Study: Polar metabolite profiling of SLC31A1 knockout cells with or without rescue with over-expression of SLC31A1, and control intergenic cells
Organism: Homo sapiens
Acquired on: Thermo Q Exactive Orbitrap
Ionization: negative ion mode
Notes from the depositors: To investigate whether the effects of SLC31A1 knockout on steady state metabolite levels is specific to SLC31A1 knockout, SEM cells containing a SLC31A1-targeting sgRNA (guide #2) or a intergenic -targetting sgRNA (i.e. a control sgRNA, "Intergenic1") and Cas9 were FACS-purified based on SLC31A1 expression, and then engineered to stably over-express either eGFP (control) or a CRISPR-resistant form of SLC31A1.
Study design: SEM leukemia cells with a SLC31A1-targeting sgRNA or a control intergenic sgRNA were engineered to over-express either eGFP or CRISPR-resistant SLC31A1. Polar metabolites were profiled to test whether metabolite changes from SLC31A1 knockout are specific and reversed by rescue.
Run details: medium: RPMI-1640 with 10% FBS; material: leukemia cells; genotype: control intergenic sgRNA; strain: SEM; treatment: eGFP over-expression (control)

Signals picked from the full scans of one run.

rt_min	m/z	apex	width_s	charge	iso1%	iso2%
0.11	130.931	4.5e5	104	-	-	-
0.13	114.936	1.1e6	18	-	-	-
0.13	116.934	4.3e5	18	-	-	-
0.13	232.925	4.1e5	3	-	-	-
0.16	105.936	3.8e5	91	-	-	-
0.20	171.068	3.2e5	9	-	-	-
0.20	145.052	2.8e5	12	-	-	-
0.28	232.925	2.9e5	3	-	-	-
0.48	106.041	1.6e6	62	-	-	-
0.48	232.925	1.1e6	3	-	-	-
0.48	107.036	8.0e5	6	-	-	-
0.48	132.057	7.2e5	6	-	-	-
0.48	171.067	4.7e5	6	-	-	-
0.48	145.052	3.4e5	6	-	-	-
0.48	131.036	2.8e5	6	-	-	-
0.75	76.970	1.7e6	119	-	-	-
0.90	232.925	9.8e5	3	-	-	-
0.90	292.892	4.0e5	4	-	-	-
0.90	163.063	3.4e5	12	-	-	-
0.90	370.869	3.2e5	4	-	-	-
0.90	131.037	2.7e5	11	-	-	-
0.90	159.068	2.6e5	12	-	-	-
0.95	232.925	5.0e5	3	-	-	-
1.00	109.041	8.1e5	102	-	-	-
1.00	83.025	5.3e5	102	-	-	-
1.00	232.925	4.6e5	3	-	-	-
1.06	114.936	3.6e5	11	-	-	-
1.14	131.036	3.4e5	8	-	-	-
1.14	175.062	2.6e5	8	-	-	-
1.17	107.036	1.1e6	8	-	-	-
1.17	132.057	7.1e5	8	-	-	-
1.17	232.925	6.9e5	4	-	-	-
1.17	154.947	5.3e5	13	-	-	-
1.17	171.067	4.5e5	8	-	-	-
1.17	121.052	4.5e5	8	-	-	-
1.17	145.052	4.2e5	8	-	-	-
1.17	133.052	3.8e5	8	-	-	-
1.17	114.936	3.7e5	7	-	-	-
1.17	163.062	3.2e5	8	-	-	-
1.17	157.052	2.8e5	8	-	-	-
1.17	123.056	2.6e5	99	-	-	-
1.27	114.936	3.2e5	10	-	-	-
1.41	107.036	2.0e6	7	-	-	-
1.41	132.057	1.7e6	7	-	-	-
1.41	171.067	1.0e6	7	-	-	-
1.41	145.052	9.2e5	7	-	-	-
1.41	121.052	8.4e5	7	-	-	-
1.41	131.036	7.2e5	7	-	-	-
1.41	163.062	7.0e5	7	-	-	-
1.41	159.067	6.6e5	7	-	-	-
1.41	133.052	6.4e5	7	-	-	-
1.41	157.052	6.2e5	7	-	-	-
1.41	148.052	5.4e5	7	-	-	-
1.41	175.062	5.0e5	7	-	-	-
1.41	118.041	4.3e5	7	-	-	-
1.41	130.041	4.2e5	7	-	-	-
1.41	134.036	4.2e5	7	-	-	-
1.41	198.078	4.2e5	7	-	-	-
1.41	186.078	4.1e5	7	-	-	-
1.41	147.068	3.9e5	7	-	-	-
1.41	122.036	3.6e5	10	-	-	-
1.41	173.083	3.5e5	7	-	-	-
1.41	136.051	3.5e5	10	-	-	-
1.41	202.073	3.1e5	7	-	-	-
1.41	189.078	3.0e5	7	-	-	-
1.41	232.925	3.0e5	3	-	-	-
1.41	210.078	3.0e5	5	-	-	-
1.41	216.089	3.0e5	7	-	-	-
1.41	162.067	3.0e5	7	-	-	-
1.41	172.063	2.9e5	7	-	-	-
1.41	200.094	2.8e5	5	-	-	-
1.41	150.067	2.7e5	10	-	-	-
1.41	187.062	2.6e5	7	-	-	-
1.41	214.073	2.6e5	7	-	-	-
1.44	166.054	1.2e6	31	-	-	-
1.49	790.938	2.7e5	79	-	-	-
1.57	907.533	2.6e5	8	1	66	-
1.60	834.529	2.4e6	14	1	65	-
1.60	865.503	2.1e6	10	1	59	-
1.60	836.543	2.0e6	19	1	50	29
1.60	812.545	7.5e5	13	1	51	-
1.60	819.518	7.1e5	10	1	42	-
1.60	232.925	3.3e5	5	-	-	-
1.60	465.305	2.8e5	12	1	24	-
1.63	883.534	2.5e6	16	1	56	-
1.63	747.518	2.3e6	14	1	74	-
1.63	775.550	1.1e6	13	-	-	-
1.63	945.354	9.2e5	10	1	58	-
1.63	894.586	8.7e5	13	-	-	-
1.63	810.529	8.0e5	13	-	-	-
1.63	911.565	7.9e5	11	-	-	-
1.63	774.544	7.8e5	13	-	-	-
1.63	123.902	7.7e5	77	-	-	-
1.63	909.550	6.8e5	10	-	-	-
1.63	393.769	5.8e5	12	1	15	-
1.63	761.516	5.4e5	11	-	-	-
1.63	821.533	4.5e5	10	1	47	-
1.63	773.534	4.3e5	11	-	-	-
1.63	913.579	4.1e5	10	-	-	-
1.63	98.398	3.6e5	13	-	-	-
1.63	132.868	3.0e5	11	-	-	-
1.63	778.564	2.6e5	8	-	-	-
1.65	395.262	5.1e5	8	1	24	-
1.65	821.575	3.1e6	36	-	-	-
1.65	766.541	2.4e6	35	-	-	-
1.65	861.550	1.5e6	18	-	-	-
1.65	421.227	1.2e6	11	-	-	-
1.65	786.530	1.2e6	16	1	62	-
1.65	353.216	1.0e6	17	-	-	-
1.65	892.571	8.4e5	11	1	62	-
1.65	325.204	7.5e5	5	-	-	-
1.65	866.554	7.5e5	11	1	64	-
1.65	473.283	6.9e5	10	-	-	-
1.65	489.278	5.8e5	7	-	-	-
1.65	746.514	5.8e5	11	-	-	-
1.65	698.558	5.5e5	13	1	41	-
1.65	723.518	5.1e5	13	-	-	-
1.65	857.518	5.0e5	10	-	-	-
1.65	284.259	2.7e5	6	-	-	-
1.68	818.556	2.1e6	27	-	-	-
1.68	870.586	1.4e6	33	1	63	-
1.68	760.513	1.3e6	14	-	-	-
1.68	381.247	9.0e5	11	1	19	-
1.68	165.041	7.4e5	10	-	-	-
1.68	745.559	5.8e5	8	-	-	-
1.68	394.270	5.1e5	6	-	-	-
1.68	740.524	3.6e5	10	-	-	-
1.68	834.586	3.4e5	5	-	-	-
1.68	714.508	3.1e5	10	-	-	-
1.68	311.021	2.9e5	6	-	-	-
1.70	337.184	6.5e5	11	-	-	-
1.71	284.267	2.6e6	16	-	-	-
1.71	265.148	2.5e6	12	1	15	-
1.71	686.421	2.2e6	9	1	45	14
1.71	863.565	1.6e6	18	1	42	-
1.71	764.523	1.6e6	19	-	-	-
1.71	793.542	1.6e6	29	-	-	-
1.71	700.437	1.2e6	9	-	-	-
1.71	367.231	1.2e6	8	-	-	-
1.71	822.579	1.1e6	21	-	-	-
1.71	536.505	1.1e6	13	1	44	-
1.71	844.570	1.1e6	25	-	-	-
1.71	849.605	1.1e6	14	-	-	-
1.71	842.554	1.1e6	22	-	-	-
1.71	485.992	9.0e5	19	-	-	-
1.71	743.543	8.5e5	19	-	-	-
1.71	806.555	7.0e5	13	-	-	-
1.71	314.177	6.7e5	9	-	-	-
1.71	114.936	4.3e5	18	-	-	-
1.71	617.474	3.3e5	6	-	-	-
1.71	327.232	2.7e5	4	-	-	-
1.71	381.135	2.7e5	5	-	-	-
1.72	672.406	1.6e6	7	1	25	-
1.72	313.078	3.4e5	10	-	-	-
1.73	183.011	2.1e6	17	-	-	-
1.73	868.570	1.6e6	27	-	-	-
1.73	750.545	1.5e6	38	1	60	25
1.73	767.544	1.3e6	21	1	66	-
1.73	297.170	1.2e6	11	-	-	-
1.73	819.558	1.1e6	22	-	-	-
1.73	311.144	7.8e5	8	-	-	-
1.73	336.327	7.5e5	17	-	-	-
1.73	716.523	5.9e5	13	-	-	-
1.73	297.167	5.9e5	5	-	-	-
1.73	860.608	5.5e5	10	-	-	-
1.73	321.153	5.1e5	8	-	-	-
1.73	77.794	4.1e5	8	-	-	-
1.73	311.318	3.4e5	7	-	-	-
1.73	351.161	3.3e5	7	-	-	-
1.76	792.539	3.2e6	30	-	-	-
1.76	763.561	2.9e6	29	-	-	-
1.76	742.540	1.7e6	38	-	-	-
1.76	791.544	9.9e5	16	-	-	-
1.76	337.013	9.4e5	12	-	-	-
1.76	671.466	6.0e5	8	-	-	-
1.76	645.451	5.9e5	12	-	-	-
1.76	571.165	5.3e5	3	-	-	-
1.76	553.275	4.7e5	4	-	-	-
1.76	328.167	4.4e5	5	-	-	-
1.76	83.246	4.1e5	6	-	-	-
1.76	282.252	3.2e5	6	-	-	-
1.78	673.482	7.6e5	22	-	-	-
1.78	673.157	6.8e5	11	-	-	-
1.78	283.137	3.3e6	11	1	20	-
1.78	798.248	3.2e6	14	1	47	-
1.78	323.168	3.1e6	12	1	27	-
1.78	378.974	2.3e6	13	-	-	-
1.78	763.204	2.0e6	14	-	-	-
1.78	422.958	1.9e6	13	-	-	-
1.78	269.248	1.8e6	15	-	-	-
1.78	878.971	1.8e6	16	-	-	-
1.78	154.996	1.7e6	8	-	-	-
1.78	724.157	1.4e6	9	-	-	-
1.78	341.179	1.4e6	12	-	-	-
1.78	529.276	1.1e6	8	-	-	-
1.78	81.688	9.8e5	9	-	-	-
1.78	339.164	9.6e5	11	-	-	-
1.78	765.528	9.1e5	19	-	-	-
1.78	225.010	8.4e5	8	-	-	-
1.78	248.080	7.7e5	14	-	-	-
1.78	293.143	7.7e5	9	-	-	-
1.78	81.687	7.1e5	13	-	-	-
1.78	80.130	7.0e5	9	-	-	-
1.78	306.026	5.0e5	8	-	-	-
1.78	689.151	4.8e5	11	-	-	-
1.78	341.143	4.4e5	5	-	-	-
1.78	243.010	4.3e5	5	-	-	-
1.78	355.195	4.1e5	6	-	-	-
1.80	447.134	4.7e5	9	-	-	-
1.81	275.979	3.2e6	11	-	-	-
1.81	391.024	3.0e6	10	-	-	-
1.81	249.153	3.0e6	9	-	-	-
1.81	224.002	2.6e6	13	-	-	-
1.81	506.978	2.6e6	12	-	-	-
1.81	227.201	2.4e6	11	-	-	-
1.81	456.963	2.3e6	7	-	-	-
1.81	281.248	1.9e6	18	-	-	-
1.81	382.997	1.7e6	11	-	-	-
1.81	305.018	1.6e6	10	-	-	-
1.81	388.061	1.5e6	11	-	-	-
1.81	764.564	1.4e6	32	-	-	-
1.81	341.060	1.4e6	12	-	-	-
1.81	305.975	1.2e6	5	-	-	-
1.81	313.148	1.2e6	8	-	-	-
1.81	94.226	1.2e6	8	-	-	-
1.81	325.148	1.1e6	12	-	-	-
1.81	122.025	9.8e5	51	-	-	-
1.81	280.952	8.7e5	7	-	-	-
1.81	423.234	8.6e5	12	-	-	-
1.81	699.496	8.4e5	20	-	-	-
1.81	80.131	8.1e5	11	-	-	-
1.81	337.947	7.8e5	12	-	-	-
1.81	267.024	7.4e5	13	-	-	-
1.81	94.224	7.1e5	13	-	-	-
1.81	482.253	6.8e5	9	-	-	-
1.81	277.991	6.7e5	8	-	-	-
1.81	269.212	6.1e5	10	-	-	-
1.81	316.011	5.3e5	8	-	-	-
1.83	363.978	1.6e6	11	-	-	-
1.83	327.164	1.4e6	10	-	-	-
1.83	290.990	9.3e5	8	-	-	-
1.83	334.001	8.8e5	15	-	-	-
1.83	486.941	6.0e5	16	-	-	-
1.84	212.002	3.3e6	13	-	-	-
1.84	528.273	3.2e6	19	-	-	-
1.84	723.155	3.1e6	13	-	-	-
1.84	94.114	3.0e6	13	-	-	-
1.84	848.602	2.6e6	49	-	-	-
1.84	154.996	2.6e6	6	-	-	-
1.84	260.992	2.6e6	13	1	20	-
1.84	185.968	2.5e6	14	-	-	-
1.84	241.217	2.2e6	4	-	-	-
1.84	350.016	2.2e6	8	-	-	-
1.84	168.966	2.0e6	13	-	-	-
1.84	94.112	1.8e6	13	-	-	-
1.84	123.999	1.8e6	17	-	-	-
1.84	416.947	1.4e6	12	-	-	-
1.84	426.987	1.3e6	13	-	-	-
1.84	223.028	1.3e6	7	-	-	-
1.84	105.751	1.3e6	13	-	-	-
1.84	94.753	1.3e6	14	-	-	-
1.84	151.981	1.3e6	16	-	-	-
1.84	338.107	1.1e6	12	-	-	-
1.84	281.121	1.0e6	8	-	-	-
1.84	866.556	9.2e5	8	-	-	-
1.84	423.227	7.7e5	13	-	-	-
1.84	500.278	7.4e5	3	-	-	-
1.84	318.998	7.2e5	13	-	-	-
1.84	422.759	7.1e5	9	-	-	-
1.84	526.258	6.6e5	8	-	-	-
1.84	311.133	6.6e5	10	-	-	-
1.84	269.122	6.4e5	11	-	-	-
1.84	289.024	6.3e5	6	-	-	-
1.84	671.466	5.7e5	5	-	-	-
1.84	288.016	5.6e5	13	-	-	-
1.84	277.181	5.3e5	6	-	-	-
1.84	396.961	4.8e5	3	-	-	-
1.84	646.986	4.7e5	13	-	-	-
1.84	324.091	4.0e5	9	-	-	-
1.86	296.141	7.0e5	10	-	-	-
1.86	276.987	3.4e6	13	-	-	-
1.86	455.971	2.8e6	14	-	-	-
1.86	226.006	2.6e6	9	-	-	-
1.86	199.170	2.5e6	13	-	-	-
1.86	266.032	2.0e6	11	-	-	-
1.86	239.059	2.0e6	8	-	-	-
1.86	832.984	1.9e6	9	-	-	-
1.86	815.028	1.9e6	13	-	-	-
1.86	259.984	1.7e6	12	-	-	-
1.86	205.160	1.1e6	11	-	-	-
1.86	422.766	9.6e5	11	-	-	-
1.86	554.289	7.6e5	19	-	-	-
1.86	373.991	7.5e5	13	-	-	-
1.86	386.074	7.4e5	7	-	-	-
1.86	351.004	7.1e5	14	-	-	-
1.86	236.105	6.5e5	5	-	-	-
1.86	277.144	6.2e5	8	-	-	-
1.86	225.927	6.2e5	7	-	-	-
1.86	506.288	6.1e5	19	-	-	-
1.86	423.221	4.9e5	6	-	-	-
1.86	279.106	4.2e5	5	-	-	-
1.88	309.171	2.3e6	9	1	21	-
1.88	257.990	1.0e6	13	-	-	-
1.88	552.273	8.3e5	19	-	-	-
1.88	353.974	7.7e5	13	-	-	-
1.88	674.485	3.2e5	5	-	-	-
1.89	352.981	1.8e6	15	-	-	-
1.89	410.978	1.7e6	12	-	-	-
1.89	409.984	1.1e6	11	-	-	-
1.89	314.951	9.7e5	13	-	-	-
1.89	584.357	9.6e5	18	1	39	-
1.89	257.176	9.2e5	9	-	-	-
1.89	239.129	8.2e5	5	-	-	-
1.89	267.106	7.9e5	9	-	-	-
1.89	299.201	6.3e5	3	-	-	-
1.89	616.471	6.0e5	29	-	-	-
1.89	579.935	5.7e5	11	-	-	-
1.89	499.101	5.6e5	10	-	-	-
1.89	522.953	4.9e5	6	-	-	-
1.89	478.295	4.2e5	5	-	-	-
1.89	884.538	4.1e5	6	-	-	-
1.89	482.756	3.9e5	10	-	-	-
1.89	294.117	3.8e5	3	-	-	-
1.89	230.994	3.7e5	9	-	-	-
1.89	233.155	3.2e5	6	-	-	-
1.89	341.161	2.8e5	3	-	-	-
1.91	556.326	1.1e6	14	-	-	-
1.91	698.007	8.1e5	6	-	-	-
1.91	356.118	7.4e5	8	-	-	-
1.92	349.977	2.4e6	13	-	-	-
1.92	216.124	2.3e6	14	-	-	-
1.92	505.970	1.1e6	8	-	-	-
1.92	226.028	1.0e6	5	-	-	-
1.92	269.139	9.1e5	9	-	-	-
1.92	480.309	6.2e5	16	-	-	-
1.92	227.997	6.1e5	4	-	-	-
1.92	409.236	5.0e5	14	-	-	-
1.92	378.023	3.9e5	5	-	-	-
1.92	241.054	3.7e5	5	-	-	-
1.94	456.974	2.9e6	11	-	-	-
1.94	503.974	2.0e6	11	-	-	-
1.94	261.059	4.7e5	7	-	-	-
1.94	316.949	4.6e5	13	-	-	-
1.94	551.957	1.8e6	12	1	35	-
1.94	185.154	1.5e6	13	-	-	-
1.94	354.101	1.4e6	9	-	-	-
1.94	458.969	1.4e6	11	-	-	-
1.94	251.483	9.1e5	7	-	-	-
1.94	332.974	9.0e5	9	-	-	-
1.94	96.977	7.4e5	35	-	-	-
1.94	122.991	6.1e5	19	-	-	-
1.94	253.144	5.1e5	8	-	-	-
1.94	112.999	4.6e5	64	-	-	-
1.94	211.134	4.4e5	10	-	-	-
1.94	240.033	3.8e5	6	-	-	-
1.94	255.160	3.4e5	3	-	-	-
1.94	281.059	2.8e5	3	-	-	-
1.94	353.216	2.7e5	5	-	-	-
1.96	282.207	6.6e5	6	-	-	-
1.96	317.183	4.6e5	9	-	-	-
1.97	639.899	2.8e6	11	1	22	8
1.97	332.984	1.2e6	8	-	-	-
1.97	575.995	1.1e6	9	1	40	38
1.97	794.554	1.0e6	21	-	-	-
1.97	582.342	8.5e5	11	-	-	-
1.97	457.977	7.8e5	10	-	-	-
1.97	240.007	6.9e5	7	-	-	-
1.97	114.936	5.7e5	21	-	-	-
1.97	871.589	5.5e5	17	1	86	-
1.97	863.565	4.2e5	6	-	-	-
1.97	422.013	4.0e5	4	-	-	-
1.97	483.169	3.3e5	8	-	-	-
1.97	273.098	3.0e5	8	-	-	-
1.97	221.154	3.0e5	12	-	-	-
1.97	112.004	2.9e5	13	-	-	-
1.97	273.478	2.9e5	6	-	-	-
1.97	581.932	2.8e5	10	-	-	-
1.97	477.080	2.8e5	6	-	-	-
1.97	442.921	2.7e5	5	-	-	-
1.99	334.980	3.8e5	11	-	-	-
2.00	498.290	2.8e6	11	1	29	-
2.00	744.555	1.3e6	77	-	-	-
2.00	166.040	1.2e6	8	-	-	-
2.00	262.064	9.8e5	9	-	-	-
2.00	515.992	9.1e5	10	-	-	-
2.00	376.973	8.9e5	8	-	-	-
2.00	149.009	8.2e5	10	-	-	-
2.00	764.523	7.8e5	16	-	-	-
2.00	155.108	7.5e5	11	-	-	-
2.00	149.097	7.5e5	13	-	-	-
2.00	751.548	6.5e5	17	-	-	-
2.00	194.082	5.8e5	8	-	-	-
2.00	282.044	5.3e5	7	-	-	-
2.00	583.930	5.0e5	8	-	-	-
2.00	154.996	4.8e5	8	-	-	-
2.00	270.207	4.7e5	8	-	-	-
2.00	130.931	4.2e5	17	-	-	-
2.00	316.028	4.1e5	8	-	-	-
2.00	437.267	3.5e5	8	-	-	-
2.00	307.162	3.3e5	6	-	-	-
